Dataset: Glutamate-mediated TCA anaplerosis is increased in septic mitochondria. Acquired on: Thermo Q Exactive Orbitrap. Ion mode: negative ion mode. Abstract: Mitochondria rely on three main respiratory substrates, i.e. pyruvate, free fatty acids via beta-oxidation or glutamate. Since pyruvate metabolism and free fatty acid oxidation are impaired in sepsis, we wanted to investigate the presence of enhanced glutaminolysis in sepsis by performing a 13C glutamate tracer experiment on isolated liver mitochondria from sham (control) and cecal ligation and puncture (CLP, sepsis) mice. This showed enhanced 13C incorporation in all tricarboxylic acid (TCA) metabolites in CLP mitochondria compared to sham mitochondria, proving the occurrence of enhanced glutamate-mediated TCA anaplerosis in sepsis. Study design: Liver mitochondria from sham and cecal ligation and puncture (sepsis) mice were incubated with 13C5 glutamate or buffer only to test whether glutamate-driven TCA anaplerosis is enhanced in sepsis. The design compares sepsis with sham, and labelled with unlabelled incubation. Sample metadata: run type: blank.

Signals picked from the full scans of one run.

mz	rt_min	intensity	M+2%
361.214	27.01	2.4e6	-
354.229	27.01	2.4e6	-
499.377	27.01	2.0e6	-
330.193	27.01	1.4e6	-
329.217	27.02	1.3e6	-
343.225	27.03	1.6e6	-
256.193	27.04	1.2e7	-
386.198	27.04	1.7e6	-
322.276	27.04	1.5e6	-
384.240	27.04	1.5e6	-
329.209	27.04	1.3e6	-
284.224	27.05	1.1e7	-
320.201	27.05	7.5e6	-
183.139	27.05	7.3e6	-
328.214	27.05	6.7e6	-
569.430	27.05	5.3e6	9
241.193	27.05	2.8e6	-
305.165	27.05	2.2e6	-
420.325	27.05	2.1e6	-
285.208	27.05	2.1e6	-
182.059	27.05	2.0e6	-
356.281	27.05	1.9e6	-
325.149	27.05	1.7e6	-
301.242	27.05	1.5e6	-
324.292	27.05	1.3e6	-
444.335	27.05	1.3e6	-
541.424	27.05	1.2e6	-
154.064	27.06	7.7e6	-
100.077	27.06	5.7e6	-
167.145	27.06	4.6e6	-
330.230	27.06	4.1e6	-
584.466	27.06	3.9e6	-
171.151	27.06	2.9e6	-
213.150	27.06	2.9e6	-
509.325	27.06	2.5e6	-
425.340	27.06	2.4e6	-
139.040	27.06	2.4e6	-
321.133	27.06	2.2e6	-
461.304	27.06	1.9e6	-
524.361	27.06	1.7e6	-
222.151	27.06	1.4e6	-
256.229	27.07	1.8e6	-
313.214	27.07	1.6e6	-
284.188	27.08	5.9e6	-
411.288	27.08	5.1e6	-
342.266	27.08	2.5e6	-
180.103	27.08	1.8e6	-
279.161	27.08	1.4e6	-
588.403	27.09	1.7e6	-
511.341	27.10	1.2e6	-
241.145	27.11	1.3e7	-
497.372	27.11	8.7e6	-
137.134	27.11	2.9e6	-
322.198	27.11	2.2e6	-
526.377	27.11	1.4e6	-
181.171	27.12	1.3e7	-
309.180	27.12	9.2e6	-
407.256	27.12	4.2e6	-
314.198	27.12	3.8e6	-
165.129	27.12	3.1e6	-
528.403	27.12	2.0e6	-
254.141	27.12	1.9e6	-
411.263	27.12	1.8e6	-
590.419	27.12	1.8e6	-
321.204	27.12	1.4e6	-
477.344	27.12	1.4e6	-
234.151	27.12	1.2e6	-
576.451	27.13	6.9e6	-
510.393	27.13	5.3e6	-
384.244	27.13	3.1e6	-
362.256	27.13	2.6e6	-
238.218	27.13	2.4e6	-
209.167	27.13	2.4e6	-
618.461	27.13	2.2e6	-
255.172	27.13	2.0e6	-
1046.802	27.13	1.4e6	-
633.497	27.13	1.3e6	-
386.267	27.13	1.2e6	-
648.508	27.13	1.2e7	8
372.219	27.13	4.4e6	-
310.203	27.13	4.0e6	-
428.315	27.13	3.0e6	-
234.187	27.13	1.9e6	-
259.186	27.13	1.5e6	-
443.351	27.13	1.3e6	-
349.264	27.13	1.2e6	-
486.357	27.14	2.8e6	-
339.230	27.14	2.6e6	-
297.191	27.14	1.7e6	-
466.328	27.14	1.5e6	-
198.114	27.14	1.3e6	-
208.135	27.15	9.2e6	-
270.172	27.15	4.9e6	-
128.108	27.15	4.5e6	-
499.377	27.15	4.0e6	-
629.466	27.15	2.6e6	-
357.240	27.15	2.1e6	-
182.119	27.15	1.2e6	-
126.129	27.16	3.5e6	-
565.435	27.16	3.1e6	-
508.377	27.16	1.6e6	-
455.312	27.16	1.2e6	-
298.164	27.17	8.0e6	-
268.193	27.17	3.7e6	-
373.046	27.17	2.7e6	16
517.388	27.17	1.8e6	-
432.335	27.17	1.4e6	-
329.198	27.18	2.1e6	-
471.309	27.18	1.3e6	-
312.292	27.19	1.2e7	-
301.242	27.19	1.4e6	-
350.235	27.20	3.4e6	-
599.477	27.20	1.8e6	-
87.045	27.21	1.3e7	-
702.518	27.21	7.5e6	8
483.382	27.21	4.5e6	-
287.224	27.21	2.4e6	-
600.461	27.21	1.6e6	-
212.166	27.22	1.5e7	-
224.166	27.22	1.1e7	-
423.324	27.22	2.3e6	-
182.155	27.22	1.9e6	-
291.080	27.22	1.8e6	-
240.161	27.22	1.7e6	-
653.487	27.22	1.6e6	-
283.204	27.22	1.2e6	-
435.249	27.23	1.9e6	-
87.045	27.25	1.3e7	-
654.471	27.25	2.4e6	-
620.466	27.25	2.3e6	-
232.171	27.26	8.8e6	-
220.135	27.26	5.1e6	-
336.196	27.26	2.0e6	-
358.164	27.26	1.8e6	-
591.403	27.26	1.5e6	-
368.293	27.26	1.4e6	-
176.145	27.27	7.9e6	-
257.177	27.27	2.9e6	-
368.245	27.27	2.7e6	-
360.240	27.27	2.6e6	-
302.190	27.27	2.1e6	34
509.398	27.27	1.8e6	-
125.097	27.28	1.0e7	-
342.302	27.28	8.0e6	-
543.382	27.28	1.9e6	-
324.180	27.28	1.9e6	-
213.170	27.28	1.9e6	-
178.124	27.28	1.7e6	-
316.214	27.28	1.6e6	-
304.229	27.28	1.4e6	-
211.182	27.28	1.3e6	-
577.387	27.28	1.2e6	-
214.146	27.29	6.6e6	-
242.177	27.29	6.0e6	-
341.245	27.29	5.9e6	-
348.219	27.29	3.8e6	-
236.166	27.29	2.1e6	-
333.208	27.29	2.0e6	-
223.102	27.29	1.6e6	-
285.117	27.29	1.5e6	-
380.257	27.29	1.4e6	-
172.098	27.30	2.8e6	-
322.203	27.30	2.5e6	-
150.002	27.31	2.5e6	-
320.224	27.31	1.3e6	-
353.234	27.31	1.2e6	-
129.056	27.32	3.2e6	-
225.150	27.32	1.2e6	-
207.103	27.33	1.4e7	-
300.183	27.33	4.3e6	-
300.219	27.33	1.2e7	-
314.235	27.33	3.5e6	-
210.187	27.33	3.0e6	-
373.046	27.33	1.9e6	-
325.251	27.33	1.8e6	-
280.120	27.34	1.0e7	-
399.288	27.34	9.5e6	-
201.150	27.34	4.7e6	-
315.230	27.34	4.5e6	-
285.219	27.34	3.9e6	-
356.245	27.34	3.5e6	-
259.192	27.34	2.6e6	-
269.177	27.34	2.0e6	-
395.329	27.34	2.0e6	-
523.413	27.34	1.5e6	-
557.419	27.34	1.5e6	-
248.166	27.34	1.2e6	-
110.976	27.35	1.0e7	-
241.145	27.35	4.7e6	-
368.318	27.35	3.8e6	-
352.250	27.35	3.7e6	-
213.150	27.35	3.2e6	-
115.921	27.35	2.5e6	-
423.361	27.35	2.4e6	-
409.272	27.35	1.4e6	-
513.393	27.35	1.3e6	-
322.276	27.36	1.8e6	-
157.124	27.37	1.4e7	-
262.218	27.37	2.0e6	-
324.219	27.37	2.0e6	-
